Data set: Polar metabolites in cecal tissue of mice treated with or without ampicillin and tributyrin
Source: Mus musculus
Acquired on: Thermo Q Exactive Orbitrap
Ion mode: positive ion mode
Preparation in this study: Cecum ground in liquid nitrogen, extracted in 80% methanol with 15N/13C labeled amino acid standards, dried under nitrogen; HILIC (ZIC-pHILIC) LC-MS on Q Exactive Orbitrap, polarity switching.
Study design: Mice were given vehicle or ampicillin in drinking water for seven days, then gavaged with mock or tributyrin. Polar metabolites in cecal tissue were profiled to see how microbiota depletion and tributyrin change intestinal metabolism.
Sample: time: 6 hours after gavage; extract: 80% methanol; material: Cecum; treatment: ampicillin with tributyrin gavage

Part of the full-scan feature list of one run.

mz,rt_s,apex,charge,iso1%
342.337,177,9.3e4,-,-
304.212,177,7.2e4,-,-
785.649,177,6.8e5,-,-
769.592,177,4.4e5,-,-
837.546,177,4.1e5,-,-
754.537,177,3.9e5,1,53
594.485,177,3.9e5,-,-
838.556,177,3.6e5,-,-
789.548,177,3.5e5,-,-
707.541,177,3.1e5,-,-
796.618,177,3.0e5,1,47
594.448,177,2.8e5,-,-
794.566,177,2.8e5,-,-
718.573,177,2.7e5,-,-
840.574,177,2.2e5,-,-
738.506,177,1.9e5,-,-
541.328,177,1.6e5,-,-
298.097,178,6.4e5,1,13
241.204,178,3.8e5,2,32
101.071,178,1.8e5,-,-
170.118,178,1.6e5,-,-
250.128,178,1.2e5,-,-
204.123,178,1.1e5,-,-
188.128,178,1.0e5,-,-
150.058,178,7.9e4,-,-
246.134,178,7.0e4,-,-
170.092,178,6.9e4,-,-
416.215,178,6.8e4,-,-
690.506,179,3.2e5,-,-
729.561,179,2.9e5,-,-
771.608,179,2.8e5,-,-
775.603,179,2.7e5,-,-
717.525,179,2.6e5,-,-
628.537,179,2.0e5,-,-
755.576,179,1.9e5,-,-
842.662,179,1.7e5,1,56
800.615,179,1.4e5,-,-
831.694,179,1.3e5,-,-
738.542,179,1.3e5,-,-
610.470,179,8.2e4,-,-
246.170,180,6.9e5,1,13
74.096,180,2.2e5,-,-
284.331,180,1.2e5,-,-
742.537,180,7.1e5,1,45
839.634,180,3.0e5,1,48
780.588,180,2.9e5,-,-
654.331,180,2.8e5,-,-
833.587,180,2.5e5,-,-
773.623,180,1.9e5,1,77
716.558,180,1.9e5,-,-
797.587,180,1.6e5,-,-
731.576,180,1.5e5,-,-
578.522,180,1.5e5,-,-
818.603,180,1.3e5,-,-
576.506,180,1.3e5,-,-
791.623,180,1.2e5,-,-
820.619,180,1.0e5,-,-
594.279,180,1.0e5,-,-
739.510,180,9.4e4,-,-
194.085,182,7.1e5,1,7
90.091,182,5.4e5,-,-
190.107,182,4.7e5,1,9
144.982,182,2.2e5,-,-
150.113,182,1.5e5,-,-
112.087,182,1.2e5,-,-
194.118,182,1.2e5,-,-
131.070,182,8.6e4,-,-
719.540,182,2.6e5,-,-
727.546,182,2.6e5,-,-
830.569,182,2.2e5,-,-
686.573,182,2.0e5,-,-
748.577,182,1.9e5,-,-
701.530,182,1.9e5,-,-
816.645,182,1.5e5,-,-
799.668,182,1.1e5,-,-
864.645,182,7.6e4,-,-
100.112,184,6.9e5,1,6
59.061,184,2.6e5,-,-
106.086,184,1.4e5,-,-
139.098,184,1.4e5,-,-
99.055,184,1.3e5,-,-
95.060,184,9.3e4,-,-
129.139,184,7.5e4,-,-
128.071,184,7.0e4,-,-
304.300,184,6.8e4,-,-
764.521,184,5.6e5,-,-
730.572,184,3.3e5,-,-
778.537,184,1.4e5,-,-
102.055,186,1.1e5,-,-
703.547,186,3.3e5,-,-
714.506,186,1.6e5,-,-
704.522,186,1.5e5,-,-
655.335,186,1.4e5,-,-
740.556,186,1.0e5,-,-
845.681,186,9.2e4,-,-
802.666,186,7.6e4,-,-
765.525,188,2.4e5,-,-
870.693,188,1.1e5,-,-
777.560,190,1.9e5,-,-
72.972,191,9.9e4,-,-
